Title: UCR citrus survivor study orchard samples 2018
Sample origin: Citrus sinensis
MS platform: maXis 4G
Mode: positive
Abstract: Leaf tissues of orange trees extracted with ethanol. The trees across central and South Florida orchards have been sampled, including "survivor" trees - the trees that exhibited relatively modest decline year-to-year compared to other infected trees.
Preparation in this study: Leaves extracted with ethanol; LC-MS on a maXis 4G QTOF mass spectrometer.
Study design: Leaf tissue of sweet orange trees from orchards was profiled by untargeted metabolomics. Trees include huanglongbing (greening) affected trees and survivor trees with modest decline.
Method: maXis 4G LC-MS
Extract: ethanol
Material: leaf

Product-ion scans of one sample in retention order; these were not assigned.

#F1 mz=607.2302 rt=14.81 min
243.0664:3 243.1723:6 266.0683:2 275.0745:3 281.0775:7 345.2406:3 346.2469:6 349.1411:100 350.1442:22 351.1472:4 371.1042:5 386.1102:13 395.1179:3 491.1418:7

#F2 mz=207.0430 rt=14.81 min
84.9574:67 96.0883:9 113.9606:14 122.1050:9 125.9853:100 128.9516:19 130.9623:8 135.0049:10 140.9846:17 141.9814:10 143.9961:40 145.9645:9 151.0473:11 162.0055:24 167.0140:20 171.9761:10 172.0394:11 176.0360:12 177.0183:12 181.0347:14 182.0366:8 185.0452:8 185.1002:9 188.9128:9 196.0410:21 201.0446:8 205.0429:11 207.0432:27

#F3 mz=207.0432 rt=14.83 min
84.9589:59 88.9326:12 111.9710:17 117.9550:14 125.9859:100 128.9541:15 143.9972:97 149.1317:15 157.0082:16 162.0078:16 163.0496:13 171.0355:13 175.0247:16 175.9744:19 176.0427:21 181.0052:13 183.0507:15 185.0484:17 187.0691:17 188.0389:15 195.1074:17 196.0389:13 198.0706:16 199.0609:13 200.0485:13 202.9643:14 203.0669:15 205.0468:42

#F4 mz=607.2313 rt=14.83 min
81.0288:3 213.0537:2 229.0856:3 243.1701:3 281.0766:4 303.0520:2 345.2413:6 346.2405:7 349.1415:100 350.1445:20 351.1448:2 371.1071:3 386.1115:11 395.1146:2 491.1508:4

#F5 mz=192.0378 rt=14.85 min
89.9390:22 101.9399:15 107.9291:16 127.9589:14 128.0602:18 128.9500:46 131.0471:27 135.0400:15 146.0406:15 146.9612:17 151.0139:14 151.9492:18 152.9347:23 159.0293:20 160.0164:20 161.0176:17 169.0601:16 170.9780:21 172.0091:17 174.1004:15 175.0451:15 177.0500:18 180.0435:23 181.0232:15 185.0593:37 186.0568:25 189.0538:34 192.0377:100

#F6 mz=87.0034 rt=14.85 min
76.9990:100 82.5023:40

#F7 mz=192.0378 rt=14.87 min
105.9611:49 107.0461:20 128.9486:100 129.9496:19 133.0174:17 133.9609:23 135.0385:26 136.0312:26 143.0275:23 146.0615:18 146.9624:64 149.0023:18 149.9540:26 149.9695:25 155.0905:19 158.9599:18 162.8731:24 163.0262:30 164.9802:33 167.9673:20 168.0018:19 172.0209:21 175.0344:19 179.0199:20 181.0275:38 186.0563:20 187.0342:24 192.0395:88

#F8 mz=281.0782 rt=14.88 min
84.9595:2 107.0858:2 121.0625:3 127.9964:3 161.1227:3 190.8707:3 194.8911:2 198.0218:4 199.0395:2 200.0841:2 204.8765:2 211.0698:2 213.0533:5 213.8906:4 214.0535:3 216.0351:5 216.9754:2 228.8642:2 231.9012:3 236.0240:2 240.0387:2 257.8932:3 259.8914:3 260.9997:3 263.0612:4 264.0776:3 272.2824:3 281.0793:100

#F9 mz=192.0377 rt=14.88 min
97.9920:12 105.9628:14 113.9671:14 122.9634:20 128.9477:69 144.9624:12 146.9464:19 146.9645:22 159.0207:12 160.0171:40 164.9854:14 165.0721:13 167.9788:15 168.0477:14 169.0625:18 169.9769:13 170.9766:12 172.0268:33 175.0390:11 177.0388:20 180.0458:12 183.0349:13 183.1290:15 185.0612:65 186.0626:12 187.0349:21 189.0487:29 192.0372:100

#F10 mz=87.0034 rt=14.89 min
77.0001:43 81.9995:100 87.0043:87

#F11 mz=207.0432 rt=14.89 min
84.9607:38 89.9386:21 104.9633:21 125.9865:100 128.9462:17 131.9745:14 146.9624:28 160.0130:15 160.9930:18 164.9358:16 167.9951:16 169.9791:17 171.0464:13 172.0509:17 175.0232:15 178.0703:14 187.0315:48 191.0544:19 191.9447:16 196.0332:46 200.0449:43 200.1777:16 201.0527:25 204.0534:17 204.1108:22 205.0406:16 205.1986:14 207.0410:47

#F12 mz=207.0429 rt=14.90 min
84.9590:100 113.9609:23 116.9625:18 122.9668:18 125.9849:83 128.9462:74 129.0735:27 129.9632:21 141.9812:30 142.9774:23 143.9939:29 155.0779:16 161.0153:19 162.0306:18 173.9734:16 185.0617:23 190.0863:21 192.0574:19 196.0517:18 199.0708:20 200.0434:22 201.8712:21 203.0637:30 204.0521:22 205.0421:46 207.0436:85

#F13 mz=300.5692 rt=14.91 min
158.9740:12 163.0731:14 170.0718:14 172.8590:24 175.0405:100 176.0399:20 182.0741:21 185.0609:28 190.8713:12 213.0520:45 214.0549:24 218.8683:17 226.8822:12 229.0444:12 231.1021:76 232.1054:18 235.8741:13 236.8766:15 243.0684:26 256.9943:13 259.0946:21 260.0283:15 272.0641:39 287.0652:19 287.3192:13 290.0792:14 296.0755:20 297.0782:12

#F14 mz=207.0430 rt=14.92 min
84.9592:50 113.9624:31 119.0832:14 125.9865:91 126.9672:15 128.9492:100 131.9752:15 141.9877:29 143.9965:27 145.9607:14 146.9624:18 150.1496:14 155.0372:14 159.9632:18 166.0858:17 167.0290:19 175.0241:24 175.9501:15 176.0437:25 183.0435:34 185.0598:36 192.1185:14 195.9826:24 196.0369:37 200.0460:64 201.8577:14 205.0466:16 207.0421:67

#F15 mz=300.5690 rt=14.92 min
147.0414:20 172.8590:15 175.0376:100 176.0404:46 185.0596:25 186.0696:13 200.0452:18 201.0564:14 213.0525:80 214.0572:14 226.8886:14 228.0751:21 229.0505:19 229.0857:34 231.1015:35 232.1027:17 243.0650:23 251.9696:15 254.8867:32 259.0878:17 260.0361:14 280.0513:18 281.0722:48 283.9973:13 288.0762:32 289.0621:22 290.0843:28 296.0773:17

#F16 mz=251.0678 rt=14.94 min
97.0672:4 109.9858:3 111.9852:6 113.9617:6 131.8586:3 143.9832:3 144.9139:6 153.0567:3 154.0567:4 160.9689:3 165.0691:5 179.0357:3 189.0860:3 195.0563:4 195.0896:6 200.0510:3 205.0129:3 213.0468:5 221.0656:6 221.2609:4 226.1279:5 226.9288:14 237.0931:4 238.9563:3 239.9654:3 241.0450:5 247.0081:3 251.0682:100

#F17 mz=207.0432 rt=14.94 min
84.9583:50 113.9622:25 121.1035:18 122.1036:18 124.1226:34 125.9843:71 128.0430:17 128.9471:100 129.0100:22 143.9971:19 150.1373:18 154.0271:21 162.0288:19 163.0037:17 173.0642:25 184.0956:31 185.0577:70 187.0164:28 188.2089:18 189.0482:19 193.0552:20 193.1245:27 196.0365:26 196.9077:18 200.0471:40 201.0507:17 205.0499:18 207.0463:41

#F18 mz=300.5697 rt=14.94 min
147.0436:15 155.0867:16 175.0387:100 176.0425:16 182.0721:15 185.0624:19 186.0616:16 187.0368:24 195.1128:14 199.8688:11 204.8705:15 213.0546:70 214.0568:25 218.8685:12 227.0679:13 229.0844:14 230.0075:11 231.0125:10 231.1004:36 236.8782:15 243.0663:40 244.0680:20 257.0523:13 259.0947:12 281.0496:19 285.0849:11 289.0643:12 296.0797:16

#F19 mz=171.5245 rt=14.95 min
89.9405:62 94.0257:32 104.0117:37 111.9858:28 113.9624:39 114.9189:27 122.0194:41 126.9667:50 130.0087:44 131.9731:30 132.0052:71 133.9707:31 137.9601:27 139.9885:100 141.0751:28 141.9530:29 143.9749:44 146.9580:28 147.9686:34 148.9778:41 150.0125:39 152.0301:36 154.9717:26 159.0359:32 159.9688:49 160.0527:30 161.0422:63 163.0049:32

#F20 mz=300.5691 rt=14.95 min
131.0474:17 175.0374:100 176.0412:17 185.0568:36 187.0407:27 208.8852:17 212.0810:13 213.0542:58 214.0566:22 220.9628:14 228.0786:22 229.0847:56 231.1024:88 232.1013:20 243.0640:21 257.0469:16 259.0980:37 260.0313:14 266.0572:33 272.0662:12 274.9074:14 275.0543:20 281.0735:32 287.0733:16 288.0739:17 289.0619:30 290.0826:45 296.0762:26

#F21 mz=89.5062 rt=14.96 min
77.0007:2 77.9984:38 81.9377:8 82.9957:15 86.0055:17 87.0033:100

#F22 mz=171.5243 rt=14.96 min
76.0070:21 80.9930:16 84.9603:32 88.0139:41 104.0117:18 111.0791:15 116.9588:15 117.9466:14 126.9652:14 128.9458:18 129.0156:16 129.0706:33 130.0082:32 131.9309:38 131.9722:14 132.0033:100 139.0508:15 139.9901:42 142.0757:16 144.0617:17 149.0585:14 150.0152:48 151.0098:15 153.9725:17 155.0855:16 158.0371:17 161.0378:27 168.0297:33

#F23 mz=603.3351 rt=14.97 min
81.0299:4 125.0568:9 183.0958:5 213.0535:10 228.0789:6 229.0858:5 243.0653:5 243.1713:19 244.1740:4 259.0930:4 261.1805:3 281.0766:13 285.0402:2 327.1570:5 343.2248:3 345.2396:88 346.2435:20 349.1407:100 350.1451:8 386.1088:7 491.1452:9

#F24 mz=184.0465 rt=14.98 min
89.9385:7 97.9674:100 98.9687:16 113.9628:64 114.9609:9 116.9704:5 118.9433:9 128.0625:36 128.9502:46 130.9658:10 131.9732:27 136.9519:6 140.9508:6 141.9577:87 142.9611:5 143.0294:6 143.9576:6 145.9292:11 146.9600:16 151.0096:11 152.0296:9 156.0089:5 159.9680:35 160.0158:29 161.0364:9 163.9387:11 169.0215:8 181.9510:9

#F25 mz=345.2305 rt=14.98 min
81.0308:13 91.0549:6 93.0686:11 107.0865:11 119.0876:6 125.0592:17 129.0707:6 151.1124:5 155.0891:5 163.1493:8 184.0517:14 185.0595:38 203.1834:6 213.0546:100 214.0575:16 228.0798:19 241.9695:5 243.1707:66 252.9933:5 259.0972:10 263.9666:7 277.0528:8 303.0652:6 305.0801:18 314.0885:31 315.0870:14 343.0453:12 343.2243:6

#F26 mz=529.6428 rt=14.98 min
159.0463:15 175.0365:22 183.0763:11 199.0718:15 213.0580:15 215.0662:28 217.0464:11 228.0392:19 229.0506:14 243.0633:47 244.0665:14 259.0941:100 260.0986:19 267.1014:17 268.1038:13 281.0726:13 288.0058:15 303.2013:13 336.8875:16 345.0468:12 400.0941:53 403.0850:28 409.0974:32 410.1051:14 411.1430:14 415.1001:66 419.1202:33 424.1127:18

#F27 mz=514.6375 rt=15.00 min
213.0529:5 229.0869:7 243.0648:13 244.0728:4 259.0958:100 260.0978:14 280.0547:3 283.0849:2 289.0576:2 385.0862:4 394.0973:4 400.0950:18 401.1051:3 409.0995:6 410.0980:4

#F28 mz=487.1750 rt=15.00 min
175.0383:6 177.0530:4 183.0803:2 185.0603:2 189.0530:8 199.0758:3 201.0527:5 201.0924:2 203.0329:3 205.0494:8 213.0554:14 214.0603:5 217.0481:6 227.0695:20 228.0739:4 229.0494:39 229.0851:32 230.0546:6 230.0884:5 241.0870:3 243.0654:6 243.1049:3 244.0726:6 259.0959:100 260.1024:18 370.0861:8 379.0922:3

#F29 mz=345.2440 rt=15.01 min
81.0309:38 81.0648:6 84.9583:8 93.0677:7 107.0839:8 125.0571:51 163.1472:7 182.0759:6 185.0596:39 196.0485:6 203.1594:5 213.0536:78 214.0595:19 228.0750:20 230.0827:8 243.1723:100 244.1746:17 245.0784:5 259.0973:10 277.0507:5 303.0237:6 313.0888:9 314.0857:40 315.0959:11 327.1597:5 329.0141:8 343.1140:6 343.2191:14

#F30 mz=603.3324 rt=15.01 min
81.0302:7 125.0570:7 183.1003:3 185.0576:3 213.0549:22 214.0600:2 228.0767:6 229.0814:3 243.0632:6 243.1723:20 244.1752:3 259.0909:2 280.1321:2 281.0783:15 282.0836:3 299.0895:2 327.1653:3 328.1606:3 343.2245:8 345.2391:91 346.2463:17 349.1408:100 350.1425:6 364.0215:2 374.0081:4 386.1018:4 395.1056:3 491.1410:9

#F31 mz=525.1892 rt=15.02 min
81.0683:5 175.0396:6 213.0534:10 214.0624:6 215.0709:8 229.0479:5 229.0847:6 243.0637:32 265.0829:100 266.0861:22 267.0993:73 268.1050:6 269.1067:6 281.0795:76 282.0829:15 285.1110:6 295.0002:5 299.0860:13 371.1019:5 387.1194:5 400.1002:7 408.1181:9 409.1059:5 411.1389:8 414.1288:7 415.0995:8 420.1395:8 483.1438:6
